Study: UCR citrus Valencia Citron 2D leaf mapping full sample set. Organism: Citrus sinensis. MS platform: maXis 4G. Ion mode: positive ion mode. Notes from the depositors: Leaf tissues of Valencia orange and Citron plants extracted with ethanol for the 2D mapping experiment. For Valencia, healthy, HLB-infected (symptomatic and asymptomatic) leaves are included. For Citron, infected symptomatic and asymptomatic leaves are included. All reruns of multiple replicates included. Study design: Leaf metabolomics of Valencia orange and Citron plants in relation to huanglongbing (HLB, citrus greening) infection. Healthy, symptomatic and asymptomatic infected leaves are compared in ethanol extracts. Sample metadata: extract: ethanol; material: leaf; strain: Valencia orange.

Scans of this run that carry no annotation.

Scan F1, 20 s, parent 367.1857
Ion m/z	Abund [%]
91.0377	7
117.0588	4
121.0658	6
128.0593	8
129.1047	9
130.0694	6
138.0553	7
142.9597	4
150.0934	5
160.0750	34
161.0796	10
164.0710	10
175.1207	13
201.0958	12
203.0598	25
215.0408	6
231.0828	11
233.0320	8
242.0913	7
247.0469	10
248.9766	5
274.0405	10
279.0288	10
322.0950	4
322.1301	11
323.1413	4
326.8487	3
347.0593	6
347.6654	9
365.1046	100

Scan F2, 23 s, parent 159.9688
Ion m/z	Abund [%]
88.0750	100
100.9455	59
117.0529	78
131.9741	56
136.9608	74
140.9932	81
142.9638	48
159.9679	63

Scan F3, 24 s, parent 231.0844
Ion m/z	Abund [%]
105.0341	9
116.9462	8
119.0738	9
121.0181	11
128.9842	9
137.0598	11
141.9800	9
143.0102	8
147.1116	9
150.9504	10
152.0171	17
156.0341	9
157.9913	12
161.0121	10
162.0661	9
165.0063	9
166.0318	8
168.0132	16
171.0115	8
185.9844	8
189.0194	16
190.2203	9
191.0446	10
192.0636	9
193.9839	8
199.1208	9
201.0230	10
206.9584	11
209.0501	9
210.9787	13
213.1323	8
214.0691	9
221.0187	8
226.0269	11
229.0461	20
231.0853	100

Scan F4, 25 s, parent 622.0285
Ion m/z	Abund [%]
165.9530	5
184.9582	4
188.9905	5
207.9842	4
208.9650	4
211.0452	4
212.9188	5
227.9488	9
233.0225	4
245.9376	9
249.9667	4
250.9141	5
254.9325	4
270.0024	5
270.9878	5
274.9351	10
283.9410	4
309.9497	4
322.0903	4
331.9574	4
334.9359	5
339.9724	6
369.9908	5
383.9221	6
393.9518	11
398.9694	4
411.9676	5
473.0667	6
477.9922	5
479.9160	6
488.0577	4
493.9725	6
495.9923	5
538.0083	5
540.0027	12
622.0271	100

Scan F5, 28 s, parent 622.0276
Ion m/z	Abund [%]
115.0790	5
129.9372	4
149.9469	4
151.9655	4
167.9549	5
174.9702	5
206.9741	6
212.9163	4
225.9247	4
227.9556	4
228.9084	5
229.9227	14
231.9399	5
243.8758	3
245.9366	8
247.9293	4
248.9127	3
264.9688	4
266.9804	4
287.9492	6
288.9326	9
290.0097	5
291.9708	4
305.0440	5
312.9207	4
333.9574	5
351.9497	4
366.4223	6
366.8552	4
393.9648	7
394.0374	4
410.9858	5
468.9768	4
540.0034	13
540.9965	5
622.0274	100

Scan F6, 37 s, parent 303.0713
Ion m/z	Abund [%]
110.9710	7
112.0872	10
119.0380	6
123.0804	9
124.0393	8
127.9544	5
128.9978	10
131.9439	8
145.0405	9
152.0716	8
171.0277	7
203.0485	6
203.9685	8
218.9118	8
224.9712	9
225.9182	8
236.8777	7
237.9531	7
240.1285	11
243.9933	9
249.0437	10
259.0859	7
265.0643	7
273.9841	8
280.9796	9
281.8661	6
284.9919	7
294.1934	7
303.0714	100

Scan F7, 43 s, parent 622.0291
Ion m/z	Abund [%]
185.0473	5
226.9259	4
227.9232	6
241.9433	4
245.9453	4
252.9334	4
267.9347	5
268.9187	3
269.9387	6
289.9594	7
293.8881	5
311.9473	5
312.9300	7
323.0400	3
327.0005	7
331.9516	4
338.9157	3
339.9450	3
349.9683	3
352.0225	5
353.9529	4
354.9307	7
354.9790	7
393.9509	3
393.9756	7
394.9729	5
413.9772	8
429.0972	5
432.8372	4
456.0006	12
467.8400	4
495.9930	3
540.0024	4
540.0742	4
558.0142	11
622.0274	100

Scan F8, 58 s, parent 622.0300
Ion m/z	Abund [%]
209.1527	4
212.9149	4
215.9801	6
225.9446	5
228.9706	5
245.9308	3
246.9223	5
248.9199	6
268.9821	5
270.9160	2
271.9590	6
274.9250	3
289.0169	3
290.0128	3
333.9483	3
336.9640	7
349.9623	3
369.8771	4
384.8678	3
393.9704	13
395.9821	4
413.9794	7
434.9738	3
455.9866	6
456.0382	4
474.9352	5
475.8086	4
475.9641	4
477.9868	7
478.9913	6
491.9798	5
540.0088	14
543.9598	3
558.0203	3
622.0304	100

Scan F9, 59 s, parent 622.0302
Ion m/z	Abund [%]
109.0311	5
110.9795	6
174.9694	7
208.9132	5
212.9150	5
244.9289	6
246.9209	3
252.9301	3
264.9601	8
265.9440	7
267.9220	3
274.9335	6
287.9534	3
290.9042	7
311.9548	4
327.9875	6
331.9566	11
333.0758	4
351.9567	3
382.8905	4
414.0023	5
414.9810	3
416.9471	8
427.1555	4
456.4286	5
475.9880	9
477.9683	6
493.7548	4
512.9429	5
540.0217	12
541.0026	6
546.8906	4
551.4576	4
558.0153	4
603.0946	6
622.0325	100

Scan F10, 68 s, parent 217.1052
Ion m/z	Abund [%]
95.0471	6
99.9857	3
191.9982	6
192.9797	7
193.0043	5
198.9721	10
215.1261	3
217.1067	100

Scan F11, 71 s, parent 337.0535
Ion m/z	Abund [%]
97.9913	6
127.0389	9
270.9333	7
272.8664	6
291.9314	8
319.0323	10
319.1650	5
322.1011	8
328.7217	5
335.1223	7
337.0545	100

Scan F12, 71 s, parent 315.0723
Ion m/z	Abund [%]
101.0243	10
105.0336	100
123.0436	20
128.9974	7
129.0223	7
139.1510	10
147.0312	10
148.9989	7
149.0586	13
150.0610	14
206.0045	5
207.8394	8
208.9813	5
217.8644	5
255.1051	6
267.0016	5
279.0536	6
288.9380	8
297.0644	9

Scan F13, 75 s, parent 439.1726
Ion m/z	Abund [%]
85.0248	7
118.0257	5
127.0418	19
133.0571	12
134.0565	7
147.0438	11
148.0721	15
160.0747	65
160.1409	10
161.0775	13
162.0916	7
164.0682	6
191.1052	7
191.1302	7
202.0892	5
203.0938	6
214.0862	7
214.9668	7
217.0152	5
220.1349	9
229.1005	4
232.9527	5
248.9957	8
273.0968	4
310.1303	9
337.1026	7
355.0542	6
391.0315	5
395.1905	8
396.1262	8
439.1727	100

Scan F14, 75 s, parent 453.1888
Ion m/z	Abund [%]
159.0671	5
160.0406	5
160.0762	29
161.0790	6
162.0880	6
174.0970	5
202.0887	4
205.1367	7
232.1139	3
239.1171	3
245.1436	6
251.0279	6
282.9740	3
290.1190	4
295.0246	5
306.9874	4
310.9210	4
345.9518	3
364.1141	3
373.0156	2
377.0531	3
402.1007	3
408.1195	4
409.2008	3
417.0393	2
437.1507	4
450.8191	3
453.1894	100

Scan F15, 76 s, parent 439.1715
Ion m/z	Abund [%]
117.0597	4
127.0395	6
130.0681	4
133.0513	4
134.0630	5
143.0713	5
145.0470	4
148.0728	19
156.0722	4
159.0287	5
160.0756	100
161.0800	20
191.1165	4
202.0554	7
202.0912	9
213.0432	4
214.0903	5
214.1502	5
222.0883	4
244.0858	4
244.1018	5
258.1254	8
268.0121	7
272.8513	6
292.1144	4
310.1228	5
317.1614	4
328.0833	3
333.0354	5
337.0985	4
437.1711	6
439.1699	93

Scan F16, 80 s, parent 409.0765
Ion m/z	Abund [%]
86.9777	13
105.0319	20
112.9916	13
145.0207	14
177.0537	12
185.0379	18
199.0389	45
206.9226	10
227.1281	11
230.9842	5
232.9947	10
233.0246	36
235.0289	13
250.9966	27
254.9862	10
265.1431	14
293.0024	11
293.0343	13
302.9730	12
313.0412	7
365.1753	8
409.0778	100

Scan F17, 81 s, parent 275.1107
Ion m/z	Abund [%]
144.1049	16
172.0938	5
183.0735	3
201.0037	4
204.0190	4
234.0555	5
275.1103	100

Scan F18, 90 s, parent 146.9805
Ion m/z	Abund [%]
76.0392	4
91.0537	6
105.9376	7
119.0478	9
123.9632	100
133.9590	31
146.9793	55

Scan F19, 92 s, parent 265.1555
Ion m/z	Abund [%]
89.1063	7
115.0879	9
145.0325	32
146.0273	8
163.0297	7
174.9670	7
177.0550	100
178.0586	25
228.0542	7
248.1288	5
265.1582	73

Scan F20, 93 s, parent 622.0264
Ion m/z	Abund [%]
127.0405	2
131.9601	4
177.0556	5
184.9545	3
191.9599	3
208.9224	8
225.9289	3
228.1027	3
228.9008	4
247.9308	2
249.9305	2
265.9557	8
267.9442	3
285.9491	3
305.0744	2
316.9417	5
332.0059	3
333.9442	3
335.9709	2
346.9558	2
349.9643	2
409.0801	10
415.9893	5
433.0453	4
455.9861	4
460.9793	4
461.9683	2
477.9951	12
495.9990	3
496.1421	3
540.0176	11
541.0015	3
555.9648	3
558.0165	3
619.9966	4
622.0298	100

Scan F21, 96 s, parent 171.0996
Ion m/z	Abund [%]
84.9566	4
105.0327	10
106.0308	3
126.9740	4
145.0295	2
148.0183	4
155.9718	4
163.1434	4
171.0996	100

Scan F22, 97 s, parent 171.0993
Ion m/z	Abund [%]
98.0377	4
100.9927	4
105.0332	24
119.9515	6
124.9885	4
130.0260	6
132.0025	3
135.1169	4
140.0606	5
145.0183	3
147.1347	4
150.1186	5
153.0571	5
162.9873	4
165.9639	5
171.1006	100

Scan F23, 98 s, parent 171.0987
Ion m/z	Abund [%]
93.0725	11
105.0335	19
105.9332	6
113.9654	5
121.0106	6
127.9746	6
129.9763	7
134.0059	7
135.0823	7
142.0900	8
150.0092	7
157.1104	10
160.9757	7
162.0249	6
171.0997	100

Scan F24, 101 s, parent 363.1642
Ion m/z	Abund [%]
177.0548	14
191.0909	6
199.1274	8
214.1516	11
222.9695	4
230.9826	11
234.1162	12
238.0108	8
245.0690	6
260.1263	7
305.1552	15
322.1689	6
323.1745	6
326.0415	11
330.9890	5
361.1327	4
363.1611	100

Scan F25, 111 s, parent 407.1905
Ion m/z	Abund [%]
105.0345	7
121.0616	3
145.0506	3
177.0556	17
179.0576	4
199.0345	5
207.0679	2
208.0184	2
215.0199	2
223.1254	3
233.0265	7
245.0494	2
250.0091	3
259.1110	2
266.9889	3
270.0293	2
291.0184	2
314.1205	3
319.0589	2
319.9906	3
325.0134	2
331.0986	6
340.9088	2
343.9314	4
349.1902	10
352.9694	3
382.0102	2
388.2113	2
389.1289	3
394.7400	3
407.1894	100

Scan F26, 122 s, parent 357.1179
Ion m/z	Abund [%]
137.0991	7
161.0150	7
163.0377	5
164.0685	11
218.8548	14
242.9922	12
283.0301	15
357.1158	100

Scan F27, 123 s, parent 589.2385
Ion m/z	Abund [%]
119.0478	11
120.0787	8
160.0793	4
163.0409	7
167.0685	11
176.0175	11
176.0692	8
177.0742	9
182.1080	6
207.0642	74
208.0655	10
210.0445	11
221.1325	20
222.1273	7
270.9710	8
284.9854	10
297.0772	5
299.0298	5
337.0584	4
340.1372	8
352.1161	8
410.1534	9
419.1008	9
432.1566	8
434.5164	9
498.1619	8
537.9333	7
543.1425	6
553.7359	12
587.2532	6
589.2418	100

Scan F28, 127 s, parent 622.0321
Ion m/z	Abund [%]
120.0506	4
169.0659	7
175.1193	4
186.9668	4
193.0504	6
203.9372	4
207.0624	4
207.9695	4
219.0164	3
225.9315	4
229.9134	4
232.9145	4
243.9444	7
246.9269	4
250.9194	4
266.9231	4
269.9275	4
280.0691	4
309.9521	8
331.9566	5
336.1195	6
351.9494	6
354.9328	3
355.1093	5
372.9668	4
394.0159	4
394.9637	4
409.0802	12
463.1187	9
465.0931	5
475.9990	15
484.2344	4
512.0406	5
575.0447	4
603.1693	4
622.0253	100

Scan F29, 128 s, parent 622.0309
Ion m/z	Abund [%]
79.0666	8
168.9478	5
177.0589	5
206.9612	6
217.0083	5
226.9187	6
228.9142	5
246.9204	5
247.9333	5
254.8844	7
267.9415	9
268.9803	4
274.0670	6
313.0760	15
314.0827	9
317.0728	5
331.9873	6
333.9487	6
391.9652	5
445.0966	5
464.1225	5
470.0402	8
474.0482	5
476.8053	5
477.9863	6
479.0788	6
483.2465	5
520.0274	8
540.0000	11
540.0386	7
558.0332	5
576.7068	5
577.1919	5
606.1516	4
618.0924	5
622.0284	100

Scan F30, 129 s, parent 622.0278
Ion m/z	Abund [%]
124.0401	5
167.9362	6
177.0534	5
225.9298	10
229.9236	6
247.9306	8
252.9279	6
265.9451	5
269.9372	6
287.9454	11
288.0041	7
289.9604	7
290.9297	9
313.0737	13
328.0565	10
329.0651	6
339.0898	9
349.9697	5
353.9467	6
376.0548	7
387.0029	5
393.9734	7
397.1037	8
413.9690	5
415.9681	11
418.0970	5
428.1006	5
429.1017	6
463.1259	25
489.0892	6
539.9649	5
540.0314	7
541.0074	5
558.0197	8
619.1382	6
622.0298	100

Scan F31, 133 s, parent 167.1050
Ion m/z	Abund [%]
84.9604	6
137.0183	6
140.9977	7
143.0127	10
143.9933	11
149.9530	6
150.9470	5
151.9511	7
153.0912	4
167.1052	100

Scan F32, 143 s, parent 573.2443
Ion m/z	Abund [%]
141.1193	2
145.0605	2
146.0383	2
147.0481	3
148.0482	2
160.0745	8
161.0733	2
162.0378	3
167.0708	3
173.0584	3
173.9825	3
175.0364	4
205.0903	5
205.1281	4
207.0644	16
208.0697	3
209.0742	3
225.0774	3
288.0961	3
292.0982	3
305.0247	2
306.0483	3
315.1092	3
318.0927	2
319.0228	2
324.1289	6
366.1418	8
386.0260	3
387.1436	2
396.1496	2
408.1443	2
487.1691	2
503.0183	2
550.9899	2
571.2556	2
573.2449	100

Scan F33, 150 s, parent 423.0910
Ion m/z	Abund [%]
140.9981	11
145.0350	11
171.9794	9
175.0344	17
207.0626	9
209.0772	9
211.0800	10
237.9394	8
238.8907	5
256.0714	8
271.0364	9
273.9105	5
328.8467	6
331.2939	6
337.0862	9
342.2878	6
342.8182	11
369.0485	8
375.1321	7
379.0990	36
381.1120	8
423.0950	100

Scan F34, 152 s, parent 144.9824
Ion m/z	Abund [%]
105.9370	8
121.9682	98
123.9644	24
131.9615	100
133.9579	19
144.9804	97

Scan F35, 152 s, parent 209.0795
Ion m/z	Abund [%]
87.0402	7
91.0501	5
93.0700	5
97.9829	11
105.0316	13
124.9875	6
131.0056	6
138.9639	8
140.9845	7
145.9513	5
146.9725	7
150.9802	7
155.0592	5
158.9933	7
167.1361	8
178.9770	7
183.0480	6
193.0372	5
199.0265	8
200.0550	5
200.9677	6
201.0081	12
209.0805	100

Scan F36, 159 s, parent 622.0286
Ion m/z	Abund [%]
85.0273	6
99.0446	3
127.0005	4
139.0356	5
145.0514	4
147.0655	12
150.0334	3
191.9603	4
196.9275	5
200.9590	3
201.0581	3
204.0404	7
219.0233	5
229.0509	10
242.9323	5
243.9411	4
245.9386	4
247.9348	8
259.9252	5
271.0588	12
303.0603	3
317.0110	4
317.0650	100
317.1135	4
318.0669	13
324.0623	4
355.0380	4
361.1354	3
393.9610	5
413.9758	3
475.9959	6
476.0768	4
479.1265	10
539.9987	6
549.0816	4
558.0284	5

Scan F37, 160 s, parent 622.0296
Ion m/z	Abund [%]
177.0543	4
210.9194	3
274.0517	3
317.0657	100
318.0652	12
479.1185	5
622.0287	22

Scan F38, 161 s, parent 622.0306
Ion m/z	Abund [%]
129.0670	7
153.0082	6
164.9583	7
182.9928	6
199.0481	6
207.9228	5
210.9220	7
229.0539	12
243.9290	12
245.9407	13
247.9290	12
250.9452	9
254.9240	8
260.0288	6
274.9341	13
317.0642	75
318.0661	11
349.9675	9
350.9382	6
352.9429	8
372.9507	5
394.9712	5
406.9189	6
415.9690	8
470.1256	6
475.9976	6
477.9818	6
478.9953	8
479.1196	9
479.1530	6
480.1180	6
495.0191	6
558.0197	8
560.4874	6
602.9106	6
622.0251	100

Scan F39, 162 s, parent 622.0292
Ion m/z	Abund [%]
109.0676	6
127.9894	5
176.0711	5
177.0635	6
185.0889	5
185.9476	5
189.0852	9
207.1364	6
217.1428	7
219.1049	7
227.9980	6
246.9233	8
247.9339	5
248.8947	6
287.9572	8
293.0972	5
312.9506	7
317.0653	54
320.1075	7
330.0312	6
354.2363	5
367.8211	7
374.9965	5
394.9155	7
416.9490	6
443.0476	5
471.0152	6
477.9873	9
480.1089	6
517.5092	6
540.0083	14
558.0234	6
559.0197	5
568.1454	8
601.2935	7
622.0283	100

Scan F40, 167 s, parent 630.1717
Ion m/z	Abund [%]
85.0277	12
129.0555	8
137.0588	4
147.0651	5
153.0202	27
155.0232	6
177.0542	8
178.0584	8
179.0353	6
196.0283	5
263.0521	8
303.0877	100
304.0941	24
323.0256	4
326.0083	4
331.0643	8
331.0988	9
341.0314	9
359.0417	13
360.0394	5
371.0462	4
377.0491	9
377.0808	4
395.0672	7
413.1211	5
431.1324	6
449.1466	19
450.1584	6
465.1428	15
476.1159	44
477.1119	6
478.1141	6
483.1087	7
503.0848	6
611.2070	7
630.1711	38
